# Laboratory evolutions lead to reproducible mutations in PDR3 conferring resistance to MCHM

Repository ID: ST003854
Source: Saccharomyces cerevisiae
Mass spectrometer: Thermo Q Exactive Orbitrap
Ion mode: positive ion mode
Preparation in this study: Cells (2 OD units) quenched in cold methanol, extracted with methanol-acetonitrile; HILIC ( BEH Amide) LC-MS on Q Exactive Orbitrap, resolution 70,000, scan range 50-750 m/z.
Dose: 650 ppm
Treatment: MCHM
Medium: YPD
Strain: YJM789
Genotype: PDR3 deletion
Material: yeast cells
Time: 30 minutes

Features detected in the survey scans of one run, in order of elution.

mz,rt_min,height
185.098,2.75,4.7e5
300.671,2.75,3.4e5
231.632,2.77,1.5e6
414.222,2.77,1.3e6
400.219,2.77,1.1e6
414.235,2.77,1.1e6
252.145,2.77,8.3e5
287.664,2.77,6.6e5
230.138,2.77,4.5e5
179.608,2.77,4.4e5
284.548,2.77,3.3e5
456.233,2.78,2.6e6
432.220,2.78,2.5e6
298.097,2.78,2.2e6
122.058,2.78,1.7e6
102.055,2.78,1.5e6
173.608,2.78,1.3e6
570.300,2.78,1.2e6
180.616,2.78,1.0e6
157.109,2.78,9.1e5
682.364,2.78,8.4e5
164.093,2.78,5.4e5
204.087,2.78,2.2e5
262.140,2.79,2.1e6
159.095,2.79,2.0e6
275.172,2.79,1.9e6
129.576,2.79,1.7e6
117.076,2.79,1.6e6
528.770,2.79,1.5e6
150.090,2.79,1.2e6
129.582,2.79,1.1e6
437.207,2.79,9.9e5
544.273,2.79,9.8e5
428.200,2.79,8.2e5
237.632,2.79,6.7e5
103.073,2.79,5.9e5
407.209,2.79,5.4e5
358.683,2.79,4.9e5
448.236,2.79,3.9e5
61.042,2.79,3.3e5
124.040,2.79,2.0e5
398.209,2.81,2.8e6
404.214,2.81,2.2e6
143.106,2.81,2.0e6
70.066,2.81,1.9e6
115.579,2.81,1.9e6
146.081,2.81,1.7e6
93.572,2.81,1.6e6
332.562,2.81,1.5e6
233.138,2.81,1.5e6
145.097,2.81,1.5e6
142.098,2.81,1.4e6
309.166,2.81,1.0e6
114.085,2.81,1.0e6
411.217,2.81,8.8e5
237.619,2.81,7.8e5
403.698,2.81,7.4e5
180.603,2.81,7.3e5
244.129,2.81,7.2e5
174.100,2.81,7.0e5
329.164,2.81,6.8e5
550.764,2.81,5.7e5
664.117,2.81,5.7e5
538.219,2.81,5.6e5
160.103,2.81,5.1e5
137.589,2.81,4.4e5
173.092,2.81,4.1e5
505.749,2.81,3.9e5
224.624,2.81,3.8e5
196.101,2.81,3.6e5
349.683,2.81,3.6e5
135.564,2.81,3.4e5
86.061,2.81,3.1e5
258.145,2.81,2.9e5
131.090,2.81,2.5e5
201.621,2.81,2.5e5
147.587,2.82,2.4e6
416.226,2.82,2.0e6
480.225,2.82,1.5e6
394.692,2.82,1.4e6
172.090,2.82,1.3e6
336.669,2.82,1.1e6
457.733,2.82,1.1e6
224.132,2.82,9.9e5
398.166,2.82,9.4e5
267.120,2.82,8.8e5
201.609,2.82,7.8e5
301.661,2.82,7.0e5
273.156,2.82,6.9e5
125.086,2.82,6.4e5
294.168,2.82,6.2e5
334.678,2.82,5.8e5
563.773,2.82,5.4e5
181.594,2.82,5.3e5
635.805,2.82,5.1e5
214.130,2.82,4.8e5
245.125,2.82,4.7e5
159.077,2.82,4.3e5
163.577,2.82,4.1e5
217.106,2.82,3.4e5
